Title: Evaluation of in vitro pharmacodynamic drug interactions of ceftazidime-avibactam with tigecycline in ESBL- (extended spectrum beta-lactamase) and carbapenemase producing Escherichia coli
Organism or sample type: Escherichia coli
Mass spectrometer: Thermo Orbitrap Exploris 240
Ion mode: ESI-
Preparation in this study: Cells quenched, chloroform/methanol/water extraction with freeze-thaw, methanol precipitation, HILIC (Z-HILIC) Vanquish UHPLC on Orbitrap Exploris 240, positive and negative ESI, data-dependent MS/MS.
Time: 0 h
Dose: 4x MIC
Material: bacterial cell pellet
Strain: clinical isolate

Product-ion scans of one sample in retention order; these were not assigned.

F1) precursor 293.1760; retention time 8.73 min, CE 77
<pre>
51.056 (10)
85.110 (10)
176.210 (12)
220.147 (47)
221.154 (100)
236.105 (54)
</pre>

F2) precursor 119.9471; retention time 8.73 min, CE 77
<pre>
40.267 (4)
61.988 (100)
68.665 (5)
101.236 (5)
</pre>

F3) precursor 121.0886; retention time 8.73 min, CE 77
<pre>
47.953 (9)
57.918 (9)
121.089 (100)
</pre>

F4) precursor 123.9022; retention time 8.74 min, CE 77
<pre>
61.875 (7)
72.577 (7)
99.569 (7)
123.902 (100)
</pre>

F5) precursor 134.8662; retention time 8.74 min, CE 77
<pre>
69.051 (5)
80.993 (5)
81.061 (4)
81.099 (5)
92.026 (5)
134.866 (100)
</pre>

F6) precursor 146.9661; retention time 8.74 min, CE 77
<pre>
45.994 (5)
52.955 (2)
61.988 (100)
79.087 (3)
</pre>

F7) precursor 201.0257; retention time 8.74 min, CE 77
<pre>
46.011 (3)
59.014 (100)
119.017 (6)
157.036 (5)
201.026 (5)
</pre>

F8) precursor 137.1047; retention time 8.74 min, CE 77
<pre>
52.064 (8)
82.970 (6)
94.981 (8)
137.105 (100)
</pre>

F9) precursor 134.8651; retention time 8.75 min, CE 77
<pre>
76.175 (18)
79.629 (17)
85.695 (16)
121.951 (21)
134.866 (100)
</pre>

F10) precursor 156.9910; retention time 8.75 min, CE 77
<pre>
59.014 (100)
112.923 (10)
117.856 (5)
137.079 (4)
</pre>

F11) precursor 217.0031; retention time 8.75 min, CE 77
<pre>
59.014 (100)
69.723 (4)
103.150 (4)
104.891 (4)
174.992 (25)
</pre>

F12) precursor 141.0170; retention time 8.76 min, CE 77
<pre>
59.014 (100)
</pre>

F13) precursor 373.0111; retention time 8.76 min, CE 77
<pre>
59.014 (100)
127.001 (81)
141.017 (61)
</pre>

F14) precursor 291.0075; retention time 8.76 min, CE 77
<pre>
59.014 (100)
127.002 (52)
141.017 (25)
</pre>

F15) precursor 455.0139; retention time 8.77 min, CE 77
<pre>
59.014 (100)
127.001 (84)
141.017 (87)
209.005 (2)
</pre>

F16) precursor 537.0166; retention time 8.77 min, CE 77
<pre>
59.014 (75)
127.001 (83)
141.017 (100)
209.004 (4)
223.020 (5)
</pre>

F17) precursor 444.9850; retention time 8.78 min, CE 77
<pre>
59.014 (18)
116.973 (100)
141.017 (12)
</pre>

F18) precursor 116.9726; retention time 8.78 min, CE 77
<pre>
59.014 (100)
73.030 (37)
99.009 (6)
111.853 (4)
116.973 (22)
</pre>

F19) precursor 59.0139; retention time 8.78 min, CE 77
<pre>
56.655 (56)
59.014 (100)
</pre>

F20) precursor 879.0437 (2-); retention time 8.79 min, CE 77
<pre>
223.020 (67)
305.023 (100)
387.026 (30)
</pre>

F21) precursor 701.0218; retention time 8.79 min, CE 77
<pre>
127.001 (52)
141.017 (100)
209.004 (7)
223.020 (9)
291.007 (4)
305.023 (4)
</pre>

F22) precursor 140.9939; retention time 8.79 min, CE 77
<pre>
59.014 (100)
</pre>

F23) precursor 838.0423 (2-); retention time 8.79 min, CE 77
<pre>
189.046 (9)
223.020 (70)
302.362 (9)
305.023 (100)
387.025 (64)
518.389 (10)
760.944 (10)
</pre>

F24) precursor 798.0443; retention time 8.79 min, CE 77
<pre>
141.017 (100)
142.020 (24)
223.020 (13)
224.023 (5)
305.023 (7)
306.027 (5)
</pre>

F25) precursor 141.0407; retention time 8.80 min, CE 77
<pre>
59.014 (100)
</pre>

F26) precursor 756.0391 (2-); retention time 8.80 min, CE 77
<pre>
211.272 (77)
254.050 (80)
339.612 (91)
342.370 (86)
1031.120 (100)
</pre>

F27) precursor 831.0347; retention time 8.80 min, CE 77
<pre>
87.397 (13)
91.836 (15)
141.017 (100)
305.024 (21)
</pre>

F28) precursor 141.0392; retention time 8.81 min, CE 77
<pre>
59.014 (100)
</pre>

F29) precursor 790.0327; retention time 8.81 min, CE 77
<pre>
141.017 (100)
264.303 (73)
575.507 (88)
</pre>

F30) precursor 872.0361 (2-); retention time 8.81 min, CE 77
<pre>
202.277 (42)
223.019 (100)
227.055 (41)
305.023 (79)
387.028 (62)
</pre>
